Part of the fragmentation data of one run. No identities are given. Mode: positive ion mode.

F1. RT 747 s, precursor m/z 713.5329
- main peaks (>15%): 713.5332
- other peaks (<15%): 115.0754; 143.1066; 179.1140; 201.1295; 309.2792; 317.1985; 375.2324; 395.2829; 424.2681; 433.2710; 447.2971; 483.3134; 489.2612; 489.3159; 505.3381; 510.8272; 511.3353; 518.3448; 540.3511; 547.3585; 555.3579; 562.3712; 563.3703; 584.3771; 593.3819; 607.4019; 621.4234; 627.4168; 649.4476; 665.4426; 679.4496; 709.4661; 709.5853; 711.5214; 711.5940

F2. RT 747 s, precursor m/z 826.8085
- main peaks (>15%): 826.8097
- other peaks (<15%): 103.0751; 117.0905; 157.1062; 179.1114; 297.2816; 331.2038; 389.2503; 505.3314; 533.3437; 535.3476; 563.3777; 607.4001; 621.4200; 627.4158; 651.4296; 665.4470; 679.4646; 709.4760; 723.4818; 724.4881; 737.4964; 767.5132; 795.5421; 812.0526; 821.3169; 821.5807; 823.1083; 823.3074; 823.5494; 823.8001; 824.0836; 824.3286; 824.5594; 824.5966; 824.8381

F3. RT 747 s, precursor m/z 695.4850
- main peaks (>15%): 695.4851
- other peaks (<15%): 117.0920; 141.0561; 163.0399; 179.1167; 186.1280; 257.8369; 391.2468; 467.2767; 468.2817; 475.3098; 547.3491; 548.3526; 555.3822; 561.3740; 564.3706; 598.8836; 678.4402; 692.5098; 692.5830; 693.4509

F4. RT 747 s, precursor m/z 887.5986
- main peaks (>15%): 591.2669; 592.2656; 607.4019; 608.2609; 609.2722; 610.2741; 695.4575; 723.4821; 883.6093
- other peaks (<15%): 103.0742; 117.0897; 129.0930; 173.1165; 175.1313; 491.3217; 505.3303; 518.3348; 519.3331; 533.3405; 584.3776; 611.2740; 651.4276; 657.4346; 665.4390; 709.4758; 710.4715; 768.5158; 811.5245; 825.5538; 852.3417; 869.5775; 884.1230; 884.5981; 885.3537; 885.5822; 885.6570

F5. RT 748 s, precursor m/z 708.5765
- main peaks (>15%): 309.2792; 708.5764
- other peaks (<15%): 117.0923; 147.0782; 165.0937; 175.1265; 233.1876; 277.2215; 310.2840; 311.2895; 375.2321; 423.7585; 424.7787; 439.2701; 447.2930; 488.3178; 490.2995; 506.3379; 546.3540; 550.3682; 562.3891; 563.3675; 573.4951; 583.4110; 607.4042; 642.4368; 651.4308; 665.4440; 671.9524; 680.4464; 705.5567

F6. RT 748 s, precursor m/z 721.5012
- main peaks (>15%): 721.4995
- other peaks (<15%): 117.0889; 141.0530; 187.0304; 208.1308; 332.2104; 414.2298; 417.2616; 418.2627; 431.7790; 447.2961; 467.2758; 489.2583; 490.2589; 491.2658; 497.8483; 549.3542; 569.8696; 593.3768; 607.4010; 621.4215; 651.4366; 678.9440; 685.4315; 718.4720; 719.4777

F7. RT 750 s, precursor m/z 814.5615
- main peaks (>15%): 117.0920; 157.1041; 173.1180; 219.1599; 233.1747; 390.2479; 447.2914; 460.8121; 505.3351; 511.8356; 518.3387; 518.8468; 549.3611; 563.3755; 593.3872; 598.8992; 607.4022; 621.4114; 651.4241; 665.4453; 666.4500; 678.4475; 679.4541; 680.4650; 709.4680; 723.4915; 737.4985; 767.5071; 781.5290; 795.5453; 811.0613; 812.0507; 812.3060; 812.5581; 813.0544; 814.5561

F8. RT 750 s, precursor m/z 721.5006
- main peaks (>15%): 721.5021
- other peaks (<15%): 123.0956; 157.1058; 158.9658; 163.0345; 208.1332; 317.1933; 395.2554; 413.2192; 417.2601; 418.2631; 433.2828; 446.2881; 447.2997; 467.2780; 468.3023; 482.8082; 489.3239; 496.3328; 505.3382; 535.3400; 549.3569; 562.3574; 584.8868; 598.9028; 607.4066; 608.4093; 613.3996; 628.9094; 663.9535; 665.4412; 679.4543; 709.4734; 710.4687; 717.4742; 719.4905

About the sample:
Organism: Cyanobacteria
Mass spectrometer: maXis
Study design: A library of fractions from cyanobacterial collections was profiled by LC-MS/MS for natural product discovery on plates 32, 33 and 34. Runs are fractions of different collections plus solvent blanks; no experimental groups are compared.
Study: Cyanobacteria Plate 32 33 34
Accession: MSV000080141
